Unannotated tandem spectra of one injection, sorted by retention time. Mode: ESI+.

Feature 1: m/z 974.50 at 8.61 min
strong (>30%): 951.4852 952.2490 952.4897 952.5869 953.4969 957.5589 959.5491
medium (5-30%): 946.5742 950.5612 951.2461 951.9210 952.9335 954.0934 954.5400 955.9147 958.5513 960.0834 960.2547 960.5765 961.1022 961.5848 962.2418 962.5577 963.5628 964.5649 965.0532 965.5383 967.5699 969.5806 971.5663 972.5679

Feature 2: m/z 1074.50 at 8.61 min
strong (>30%): 1050.4707 1051.4777 1052.4827
medium (5-30%): 1041.6246 1045.6394 1052.1295 1053.1326 1053.5276 1054.6080 1055.6189 1056.1221 1056.6154 1057.5999 1058.4088 1058.6327 1059.3982 1059.6189 1060.4266 1060.5916 1061.1227 1061.6113 1062.6029 1063.0991 1063.5901 1064.6288 1066.6411 1068.6169 1069.1135 1069.2897 1069.6055 1070.1078 1070.6104 1071.0753 1071.6440 1072.4615 1072.6324

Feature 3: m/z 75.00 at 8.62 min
strong (>30%): 59.0489
medium (5-30%): 53.0000 56.0466 58.0638 60.0510 60.0809 61.0375 65.0360 67.0525 69.0433 72.0776
weak (<5%): 51.0233 53.0396 55.0548 67.9852 68.0495 70.0625 72.0886

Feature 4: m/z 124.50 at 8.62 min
strong (>30%): 58.0640 59.0482 73.0635 118.0840
medium (5-30%): 55.0542 59.0712 61.0327 65.0371 67.0504 69.0689 70.0651 71.0485 72.0793 77.0372 78.0331 79.0518 80.0262 80.0506 81.0690 84.0436 84.9597 91.0564 93.0331 93.0657 95.0853 103.0549 106.0630 108.0835 110.0130 114.0882 115.0696 119.0912 120.0829 121.0292 121.0816 122.0935

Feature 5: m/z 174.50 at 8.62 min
strong (>30%): 55.0547 73.0633 77.0406 79.0543 84.9620 86.0075 88.0207 91.0548 93.0606 95.0858 103.0501 105.0699 106.0657 107.0494 109.1017 116.0645 120.0825 127.0756 128.0617 130.0316 131.0808 133.0658 134.0630 135.0450 135.1046 149.0235 156.0858 157.0849 162.0538 162.1130 163.0397 163.1214 170.0937
medium (5-30%): 58.0672 117.0625 153.0885

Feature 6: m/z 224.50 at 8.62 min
strong (>30%): 105.0015 120.0809 129.0745 149.0239 159.0673 161.0657 165.0539 205.1607 220.1811
medium (5-30%): 55.0556 77.0382 91.0544 93.0700 111.1182 121.0644 131.0876 141.0008 143.0487 145.1039 153.1287 162.0941 163.0847 166.0876 173.0925 177.1269 183.1057 201.0933 201.1620 205.1068 206.1636 207.1707 209.0132 217.1074 219.1754 221.1828 222.1168

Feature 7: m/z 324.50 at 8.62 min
strong (>30%): 89.0580 133.0842 177.1112 318.1957 318.6969
medium (5-30%): 73.0274 87.0432 90.0602 102.0658 124.0794 131.0693 134.0877 146.0916 155.0970 175.0972 187.0957 199.1252 221.1372 243.1499 265.1629 275.1462 283.1765 296.1808 296.6850 301.1346 309.1896 315.1449 316.1779 319.1986 321.1259
weak (<5%): 80.0525

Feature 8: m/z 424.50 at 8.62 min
strong (>30%): 89.0583 133.0831 177.1106 219.1237 221.0808 295.1039 297.1008 341.0159 379.2216 385.1552 388.1473 399.2523 401.1901 402.2245 403.1467 403.2224 413.2462 414.2517 415.2573 416.2723
medium (5-30%): 112.8956 131.0688 145.0611 149.0225 185.1169 207.0310 251.1568 395.2326 407.1935 409.1888 409.2635 410.2168 412.2605 419.1904 420.2168 421.2454

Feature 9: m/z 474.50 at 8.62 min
strong (>30%): 89.0584 133.0847 177.1125 341.0184 429.0895 435.2537 445.1210 453.2084 455.2498 457.2672 457.7704 459.2771 461.2953 465.7784
medium (5-30%): 147.0655 151.0947 195.1196 221.0837 243.1230 283.1732 287.1458 295.1039 327.2047 342.0176 343.0168 369.1243 443.2827 443.7729 446.1247 451.1947 458.2665 460.2811 462.1465 466.2807 472.2790 472.7648

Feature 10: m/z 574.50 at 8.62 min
strong (>30%): 547.3290 564.3578 565.3586 572.3627 572.8625
medium (5-30%): 86.0583 89.0575 133.0850 177.1100 543.3022 548.3378 554.2581 555.2748 556.3468 560.3264 561.3239 562.3439 562.6869 563.3478 563.8547 566.3560 567.3546 567.6850 569.2159 569.3168 570.3491 571.3563 571.8547
weak (<5%): 571.2332

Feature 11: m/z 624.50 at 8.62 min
strong (>30%): 591.3598 608.3845 609.3901 613.3400
medium (5-30%): 89.0585 133.0845 177.1113 221.1361 587.3239 592.3628 593.3627 604.3575 605.3488 610.3919 614.3446 622.3618
weak (<5%): 131.0691 134.0871 265.1627 309.1898 355.0656 547.3294 588.3334 603.3712 606.3668 610.1870 611.1847 611.3919 612.1805 619.3912 620.3716

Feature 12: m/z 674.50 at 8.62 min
strong (>30%): 635.3821 652.4077 653.4130 657.3669 669.3093
medium (5-30%): 89.0580 133.0839 175.0979 177.1114 221.1376 265.1642 636.3885 637.3873 650.3879 654.4139 655.2794 655.4103 655.7625 658.3713 659.3829 666.3869 670.3140 671.3094
weak (<5%): 309.1907 353.2128 489.2248 591.3589 633.3547 650.7361 656.4025 667.3950 668.3965

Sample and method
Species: Homo sapiens
Mass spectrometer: TripleTOF 5600+
Study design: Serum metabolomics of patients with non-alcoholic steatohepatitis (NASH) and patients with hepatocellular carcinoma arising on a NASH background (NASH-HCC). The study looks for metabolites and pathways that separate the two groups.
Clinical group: NASH with hepatocellular carcinoma
Material: serum
Method: SWATH positive mode
Data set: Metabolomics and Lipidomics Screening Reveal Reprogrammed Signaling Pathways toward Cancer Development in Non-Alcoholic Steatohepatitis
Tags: NASH, HCC, Cancer, Metabolomics
MassIVE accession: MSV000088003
